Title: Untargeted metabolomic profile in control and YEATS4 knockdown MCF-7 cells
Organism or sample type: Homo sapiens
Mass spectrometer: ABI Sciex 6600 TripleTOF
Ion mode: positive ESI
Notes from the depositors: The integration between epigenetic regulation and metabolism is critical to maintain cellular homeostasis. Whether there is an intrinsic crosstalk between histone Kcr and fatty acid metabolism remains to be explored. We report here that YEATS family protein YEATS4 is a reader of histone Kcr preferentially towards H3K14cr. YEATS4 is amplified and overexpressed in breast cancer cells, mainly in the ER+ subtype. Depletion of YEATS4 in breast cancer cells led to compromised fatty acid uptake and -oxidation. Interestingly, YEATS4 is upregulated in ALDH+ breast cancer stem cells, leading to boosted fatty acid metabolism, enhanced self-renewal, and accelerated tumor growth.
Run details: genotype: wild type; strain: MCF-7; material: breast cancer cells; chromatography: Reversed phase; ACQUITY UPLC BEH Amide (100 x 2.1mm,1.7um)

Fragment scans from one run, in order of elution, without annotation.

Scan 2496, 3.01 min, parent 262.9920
strong (>30%): 54.9874 98.9747 104.9960 115.0212 199.1036 232.0878 245.0961
medium (5-30%): 73.1069 84.0675 127.0780 132.0706 136.0654 172.0691 173.0587 175.0741 178.0714 178.8919 183.0853 215.0490 220.1529 233.0973 246.1710

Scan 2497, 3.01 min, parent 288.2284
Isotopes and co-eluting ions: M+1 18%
strong (>30%): 85.0302

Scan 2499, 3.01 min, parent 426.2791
strong (>30%): 285.2516
medium (5-30%): 44.0514 47.9558 57.9708 62.0562 85.0341 150.0516 155.0137 172.0286 186.8468 205.1052 209.1321 221.0588 254.2672 256.9702 345.0828 356.3152 358.1346 377.7309 392.0342 394.3388 405.0122

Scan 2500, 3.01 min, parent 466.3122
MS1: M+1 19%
strong (>30%): 184.0774 325.2809 466.3140
medium (5-30%): 44.0505 62.0606 86.0975 86.9905 94.9069 104.1122 155.0085 163.1348 169.9153 185.0836 216.0703 223.1343 251.2553 271.7390 285.2540 294.2799 296.8047 320.1559 448.3067

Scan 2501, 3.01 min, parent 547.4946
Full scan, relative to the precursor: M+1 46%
strong (>30%): 547.4942
medium (5-30%): 67.0575 69.0714 81.0717 83.0898 95.0849 97.1087 104.1079 109.1006 111.1165 121.1044 123.1170 135.1195 137.1363 177.1705 184.0812 219.2155 237.2286 252.1427 325.2962 383.3784 394.3499

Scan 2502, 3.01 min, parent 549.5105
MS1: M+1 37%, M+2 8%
strong (>30%): 549.5052
medium (5-30%): 67.0564 71.0867 81.0717 83.0872 85.1028 95.0890 97.1004 109.1050 135.1260 149.1337 237.2395 547.4909
weak (<5%): 43.0415 57.0723 69.0738 99.1230 123.1264 135.9015 137.1149 139.0968 148.1091

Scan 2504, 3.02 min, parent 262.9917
strong (>30%): 59.0619 86.9930 105.0002 117.9286 147.0828 149.0889 169.0808 178.0412 185.8739 186.0636 187.1598 191.9584 194.0964 195.8724 196.9024 199.1173 200.1101 200.2353 207.7906 232.0853 233.0991 245.1003

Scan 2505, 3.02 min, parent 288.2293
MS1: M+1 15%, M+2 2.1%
strong (>30%): 85.0314
medium (5-30%): 60.0837 127.1127

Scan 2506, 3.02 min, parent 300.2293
strong (>30%): 85.0288
medium (5-30%): 60.0805 69.0702 80.9502 81.0742 89.0631 97.0684 98.9760 107.0696 127.1175 135.1161 136.0669 138.0841 139.1149 144.1017 149.1953 178.1293 196.9517 226.0786 227.1024 229.1657 300.2256

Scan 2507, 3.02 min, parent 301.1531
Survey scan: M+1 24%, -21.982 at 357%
strong (>30%): 59.0619 81.0729 85.0301 98.9746 122.1007 136.0652 138.1089 184.1096 197.9786 203.2495 218.9095 219.8233 224.0819 232.1517 234.8662 236.9427 240.2336 255.1663 259.0942 268.0584 271.0140 295.9817

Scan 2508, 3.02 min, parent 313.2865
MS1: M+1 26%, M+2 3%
strong (>30%): 41.0387 71.0854 91.0569 109.1034 136.0734 137.0654 149.0305 157.0693 212.0217 251.0902
medium (5-30%): 42.0341 43.9125 197.9865 200.9718 207.0600 214.9622 215.0755 216.1382 218.9511 219.1279 221.9265 223.0753

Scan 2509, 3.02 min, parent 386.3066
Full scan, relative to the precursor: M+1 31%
strong (>30%): 85.0314 386.3087
medium (5-30%): 60.0826 69.0702 81.0716 97.0975 109.1034 123.1185 129.0771 133.0915 136.0636 137.1411 144.1068 145.0548 173.0566 189.1628 193.9261 200.1896 207.1793 240.2358 274.8286 310.3840

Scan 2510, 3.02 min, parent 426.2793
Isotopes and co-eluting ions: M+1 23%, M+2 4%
strong (>30%): 285.2490
medium (5-30%): 44.0495 62.0583 142.0291 254.2556 386.3115

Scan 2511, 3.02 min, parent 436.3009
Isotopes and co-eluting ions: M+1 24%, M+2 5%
strong (>30%): 44.0495 211.2182 285.2608
medium (5-30%): 40.9568 46.9230 59.0598 128.0732 149.0305 210.0821 258.1856 269.1525 269.7315 271.9958 273.0770 274.0882 275.0942 276.0391 337.9818 353.4026 360.1557 363.1651 411.2408

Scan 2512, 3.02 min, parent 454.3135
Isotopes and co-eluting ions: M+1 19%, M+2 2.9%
strong (>30%): 44.0495 313.2852
medium (5-30%): 62.0617 282.2873

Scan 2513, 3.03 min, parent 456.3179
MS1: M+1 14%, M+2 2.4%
strong (>30%): 313.2852
medium (5-30%): 44.0514 62.0606 155.0153 256.9811 282.2968 314.2909 315.2883 393.2479 438.3020 454.3072

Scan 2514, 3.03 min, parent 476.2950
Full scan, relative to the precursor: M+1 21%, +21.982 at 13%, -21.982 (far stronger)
strong (>30%): 433.2502
medium (5-30%): 176.9964 313.2926 353.2732 415.2376 476.2931
weak (<5%): 120.9713 144.0579 164.0117 315.2933 335.2640

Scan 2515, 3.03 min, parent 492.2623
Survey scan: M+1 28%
strong (>30%): 184.0791 431.2049 433.2531
medium (5-30%): 104.8663 112.0487 136.1144 136.9322 185.0796 214.1840 217.1208 224.8083 266.0626 312.8426 313.2901 326.8540 333.1265 355.9753 375.1482 390.9215 393.2033 449.2261 492.2633

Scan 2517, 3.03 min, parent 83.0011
strong (>30%): 42.0359
medium (5-30%): 41.0351 41.9121 43.0442 44.9749 47.9149 50.9349 51.9702 54.9623 60.9946 69.0165 76.9656 80.0185

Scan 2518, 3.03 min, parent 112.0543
strong (>30%): 95.0259
medium (5-30%): 40.0188 42.0359 43.0285 52.0178 67.0310 68.0114 69.0480 71.0238 83.0589 94.0421 112.0531

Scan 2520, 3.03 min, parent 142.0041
strong (>30%): 44.0504 54.9852 62.0063 70.0654 71.9590 98.9788 100.9813
medium (5-30%): 40.0090 42.0350 42.9603 46.9875 56.9629 59.0630 68.0497 73.9456 82.0451 82.9975 87.0874 96.0507 97.0394 116.0558 119.8594

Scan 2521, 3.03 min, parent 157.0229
strong (>30%): 74.9325 98.9788 130.0705
medium (5-30%): 42.9566 47.0193 54.9884 56.0302 56.9640 66.0611 67.0460 69.0457 69.9031 71.9566 77.0371 79.9028 97.0670 100.9883 102.0475 102.9310 104.1279 110.9757 142.0559

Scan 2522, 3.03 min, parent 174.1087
strong (>30%): 130.0673
medium (5-30%): 74.9338 86.0961 156.0810 157.0799 174.1083

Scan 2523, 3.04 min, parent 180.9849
strong (>30%): 98.9788
medium (5-30%): 54.9863
weak (<5%): 71.9519

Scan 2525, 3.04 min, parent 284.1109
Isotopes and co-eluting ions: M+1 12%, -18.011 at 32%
strong (>30%): 136.0669
medium (5-30%): 148.0696
weak (<5%): 266.0947

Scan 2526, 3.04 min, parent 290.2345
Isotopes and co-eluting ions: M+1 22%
strong (>30%): 85.0275 86.0361 136.0701 148.0662 242.2549
medium (5-30%): 61.9986 72.0830 87.0284 97.0657 116.1558 144.0258 164.0621 183.9304 185.8873 186.8562 188.0164 228.2433 231.1528 247.2170 284.0847 284.3430 284.9760

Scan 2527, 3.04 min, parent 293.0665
strong (>30%): 85.0625 98.9746 136.0652 182.9996
medium (5-30%): 56.9682 63.0487 83.0935 110.9786 140.9909 159.0021 161.0341 171.0014 181.0882 183.8161 191.9700 201.0176 210.8915 233.0412 245.0299 249.1498 251.1971 262.7080

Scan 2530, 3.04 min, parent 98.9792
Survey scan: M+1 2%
strong (>30%): 54.9883 71.9541 98.9787
medium (5-30%): 40.9873 42.0350 43.0211 45.9318 48.9368 50.9148 53.0373 54.0399 56.9671 57.9471 63.9007 64.9577 67.0435 71.0628 72.9890 73.8935 80.9779 82.0679 84.9549

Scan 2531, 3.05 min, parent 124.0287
strong (>30%): 42.0350
medium (5-30%): 81.0550

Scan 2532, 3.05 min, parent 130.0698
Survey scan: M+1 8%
strong (>30%): 77.0395 103.0564 130.0687
medium (5-30%): 43.0183 56.0522 70.0641 105.0490 128.0555
weak (<5%): 41.0431 42.0331 45.9518 49.0155 51.0131 53.0424 54.9539 55.9323 57.0700 67.0424 71.9577 113.0519 121.0159 124.0275

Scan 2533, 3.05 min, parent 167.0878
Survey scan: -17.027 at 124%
strong (>30%): 67.0574 94.0665 122.0633 149.0766 150.0615
medium (5-30%): 53.0404 77.0407 80.0523 81.0449 84.9976 93.0578 95.0490 103.0107 104.0532 106.0713 107.0389 113.0056 121.0793 130.0735 132.0363 138.0823 148.0420

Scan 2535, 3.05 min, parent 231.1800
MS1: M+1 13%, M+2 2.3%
strong (>30%): 72.0841 86.0973
medium (5-30%): 44.0476 55.0571 69.0666 90.8692 118.0352 123.0762 125.1585 150.9494 154.9468 173.1858 185.0449 195.0331 212.0889 215.0216
weak (<5%): 159.1241 159.9513 160.0704 160.8110 160.9892 162.0359

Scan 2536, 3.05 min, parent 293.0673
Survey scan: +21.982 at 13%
strong (>30%): 59.0618 86.1051 91.9050 92.9507 98.9815 101.0644 110.9785 116.8701 124.9919 128.9811 140.9857 142.9751 155.1323 159.0018 164.1339 169.0550 171.0011 172.0318 172.9750 183.0031 201.0094 210.8830

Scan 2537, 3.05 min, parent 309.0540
strong (>30%): 59.0618
medium (5-30%): 42.0395 43.0183 53.9253 80.9513 92.8573 110.9829 121.0515 130.0687 136.0240 163.2079 170.0743 179.1546 188.0816 203.0749 210.8687 212.0602 223.9911 227.0153 238.2855 249.1406 253.9640

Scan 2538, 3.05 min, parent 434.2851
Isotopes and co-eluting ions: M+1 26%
strong (>30%): 44.0476 53.9862 59.0608 72.0853 73.0755 136.0716 159.8465 184.0807 284.9899 285.2390 288.0443 288.9323 290.9640 293.1736 313.9716 332.2801 333.1542 333.2850 347.6870 366.9641 380.3456 415.9819

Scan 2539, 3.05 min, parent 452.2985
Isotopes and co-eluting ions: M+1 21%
strong (>30%): 44.0504 311.2755
medium (5-30%): 62.0627 121.1025 135.1257 155.0273 216.0697 237.2323 280.2740

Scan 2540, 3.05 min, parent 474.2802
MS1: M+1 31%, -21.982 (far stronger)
strong (>30%): 311.2681 413.2405 431.2334
medium (5-30%): 44.0364 133.0832 136.0650 145.9870 195.0076 203.1911 240.1374 256.9673 263.1383 298.0327 325.0926 351.1415 362.3910 372.8999 375.1858 385.8635 435.0152 437.6808 474.2764

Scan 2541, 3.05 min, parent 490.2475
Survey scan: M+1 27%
strong (>30%): 429.1813 447.2022
medium (5-30%): 115.1249 133.9390 181.1730 210.9871 243.3056 251.1722 271.9074 297.8920 301.8808 332.3902 334.1836 338.7464 374.8456 397.7274 413.2290 416.1998 431.2509 472.8054 473.0591 476.3261

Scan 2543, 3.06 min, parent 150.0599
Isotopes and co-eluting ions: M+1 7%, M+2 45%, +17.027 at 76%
strong (>30%): 44.0522 51.0161 58.0295 60.9923 65.0426 66.0450 67.0539 70.0688 77.0420 79.0633 87.0309 88.0789 94.0665 95.0340 122.0384 132.9633
medium (5-30%): 41.0440 42.0605 42.9464 49.9358 53.0742 53.9108

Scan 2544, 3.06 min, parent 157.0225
strong (>30%): 54.9862 74.9337 98.9787
medium (5-30%): 42.9612 44.0494 45.9728 49.9070 56.9671 58.0681 58.9420 60.0542 60.8892 60.9934 64.9497 65.9560 71.9541 96.0684 112.9862 128.0507 130.0719 140.0594 145.9191

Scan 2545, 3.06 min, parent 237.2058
strong (>30%): 125.0721
medium (5-30%): 46.0652 66.9630 71.9541 74.9337 77.0013 97.0794 108.0547 123.1011 136.0667 137.0537 140.0561 146.0804 147.1644 149.1110 150.1062 152.0755 154.8104 158.9841 178.1272 217.8935 227.7612

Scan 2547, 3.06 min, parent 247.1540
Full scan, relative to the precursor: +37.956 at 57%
strong (>30%): 136.0634 146.0651 188.0739
medium (5-30%): 60.0793 84.0467 98.9773 112.0515 117.0768 118.0643 142.0674 144.0813 170.0633

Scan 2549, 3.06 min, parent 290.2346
strong (>30%): 43.0377 44.9428 60.0825 85.0313 86.0386 87.0400 88.0618 98.9745 120.0347 145.1071 146.1093 164.1231 172.9806 186.0269 212.9740 242.2720 255.8218
medium (5-30%): 178.0203 178.8651 179.9173 181.0558 181.9077

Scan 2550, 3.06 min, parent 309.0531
strong (>30%): 59.0608
medium (5-30%): 136.0667

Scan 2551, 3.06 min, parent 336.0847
strong (>30%): 45.0371 59.0500 120.0870 147.8557 149.0235 157.0479 169.9002 189.9384 198.1662 205.9449 207.8572 208.8735 215.0710 218.2422 220.9704 221.7566 223.8985 224.9892 228.9208 229.8360 230.8000 234.9348

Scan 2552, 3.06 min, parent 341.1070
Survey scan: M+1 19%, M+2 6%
strong (>30%): 46.0643 59.0608 98.9857 192.0476 214.9577 222.0497 258.9875 264.0739
medium (5-30%): 132.0525 143.0961 152.0600 165.0390 166.0932 170.8486 175.0011 196.9534 203.9872 232.9701 236.2506 241.0006 242.0009 243.1237

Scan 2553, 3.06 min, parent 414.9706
strong (>30%): 256.9785
medium (5-30%): 86.1012 110.1450 115.8967 136.0683 137.0603 183.0050 199.1904 212.1421 251.2190 255.7971 258.1220 258.9626 261.9406 264.0579 265.1163 266.8054 280.0741 288.8224 289.1115 289.9556 327.0847

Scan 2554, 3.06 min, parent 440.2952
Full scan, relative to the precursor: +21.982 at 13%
strong (>30%): 44.0494 104.1077 184.0788 299.2737
medium (5-30%): 81.8719 85.1039 86.1038 125.1208 141.1493 182.0367 233.1996 256.9627 267.7474 275.1194 294.0574 295.1187 296.0417 350.2809 365.0337 378.6536 403.6519 422.2627

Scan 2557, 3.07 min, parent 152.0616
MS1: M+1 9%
strong (>30%): 41.0387 42.9493 43.9041 44.0504 48.0570 54.9863 56.0481 56.9651 58.9745 59.0836 60.9935 71.9519 77.0359 78.0346 82.0502 84.9006 92.0629 106.0642 107.0551 110.0509 134.0499 135.0410

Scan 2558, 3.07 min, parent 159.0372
strong (>30%): 54.9853 76.9324 98.9803 131.0662
medium (5-30%): 41.0405 50.0094 52.9361 53.9997 56.9460 57.9387 58.9195 61.9178 64.9544 66.0451 71.9555 82.0540 104.0634 107.0522 115.0603 130.0674 141.1078 143.9365

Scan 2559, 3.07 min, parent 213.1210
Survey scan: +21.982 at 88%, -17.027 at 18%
strong (>30%): 70.0642 80.0537 196.0967 197.1037
medium (5-30%): 88.0778 96.0810 98.9858 122.1520 133.0754 135.0851 141.8333 141.9555 143.0291 146.0450 146.1775 148.1261 149.1044 149.9981 152.0724 154.0719 160.8255 192.0753

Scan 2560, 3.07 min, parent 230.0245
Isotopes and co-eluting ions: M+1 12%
strong (>30%): 124.0121
medium (5-30%): 59.0641 71.9996 102.0546 110.9935 117.9408 125.9398 133.0284 147.9654 150.0600 153.0166 154.1086 155.1764 156.0810 157.1187 159.0252 159.1333 161.9753 162.0952 163.8139 165.0104 165.7912

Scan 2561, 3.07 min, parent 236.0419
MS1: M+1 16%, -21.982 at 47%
strong (>30%): 57.0701 84.8903 88.0883 92.0682 98.9789 112.8579 114.0480 114.9231 129.0851 134.0971 143.8269 146.9891 147.8235 148.0201 148.9122 150.0807 150.1978 150.9290 173.1232 177.1441 201.8015 227.1534

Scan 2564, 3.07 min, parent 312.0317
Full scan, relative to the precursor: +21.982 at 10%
strong (>30%): 124.0121 136.0636 186.0330
medium (5-30%): 45.0353 97.9942 98.9803 132.8210 134.0726 138.0330 138.9741 142.0241 149.0580 152.0602 166.0754 172.0045 178.0938 182.9939 188.8363 210.8814 230.0133 252.0041 256.9790

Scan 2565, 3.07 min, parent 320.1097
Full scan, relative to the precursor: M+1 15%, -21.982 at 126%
strong (>30%): 174.0435 175.0108 188.0589
medium (5-30%): 81.0590 94.1075 124.0152 147.8252 157.0605 186.0349 207.0277 207.1874 207.9184 208.8678 210.2472 212.7590 212.8841 214.8695 217.0028 236.1279 236.9277 268.8391 280.0299

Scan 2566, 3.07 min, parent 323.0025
strong (>30%): 98.9761 240.9945
medium (5-30%): 59.0609 73.0756 81.0678 83.0884 83.9927 114.0420 136.0669 157.0059 174.0416 180.0553 216.0619 216.9449 217.7757 219.1238 233.8701 240.2664 244.7660 259.0128 277.1073 288.1879

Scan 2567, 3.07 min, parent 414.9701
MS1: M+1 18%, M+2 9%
strong (>30%): 86.1013 240.9945 256.9767
medium (5-30%): 189.1184 275.9318 276.3334 280.1005 281.8413 282.7717 283.0553 285.2039 286.1493 287.1963 288.0114 289.1908 306.1475 354.8626 355.9860 362.2900 374.0250 392.1452 414.9715

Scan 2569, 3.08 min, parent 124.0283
strong (>30%): 42.0350
medium (5-30%): 41.9112 43.0378 79.0397 83.0001 111.0068

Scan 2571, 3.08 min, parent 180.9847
strong (>30%): 98.9775
medium (5-30%): 54.9874

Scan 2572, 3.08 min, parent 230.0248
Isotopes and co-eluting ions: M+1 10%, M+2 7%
strong (>30%): 98.9789
medium (5-30%): 54.9863 71.9531 124.0121

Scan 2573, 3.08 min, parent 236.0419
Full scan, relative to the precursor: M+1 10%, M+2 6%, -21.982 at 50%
strong (>30%): 43.0175 57.0701 81.0337 83.0167 100.0218 103.9788 120.0872 122.1039 124.0121 124.1170 126.0266 136.0636 160.1170 166.0881 177.1479 197.9569 215.9607 219.0135 234.1668
medium (5-30%): 160.8380 161.0145 162.1435

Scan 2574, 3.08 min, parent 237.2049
strong (>30%): 46.0663 125.0754
medium (5-30%): 51.0343 61.0122 72.0676 98.0624 107.0638 108.0447 113.9474 131.0839 136.0669 138.0000 155.0486 156.0003 156.1460 157.9318 163.1436 174.0361 178.1481 203.1834 206.9771 224.8737

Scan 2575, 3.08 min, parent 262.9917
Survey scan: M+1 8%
strong (>30%): 101.0138 105.0002 108.0608 115.0286 119.0898 125.0676 132.0382 146.9091 147.0880 157.0905 190.0530 192.0597 199.0955 215.0591 222.0774 225.2848 231.0802 232.0918 233.0992 235.0990 245.1003
medium (5-30%): 167.9734
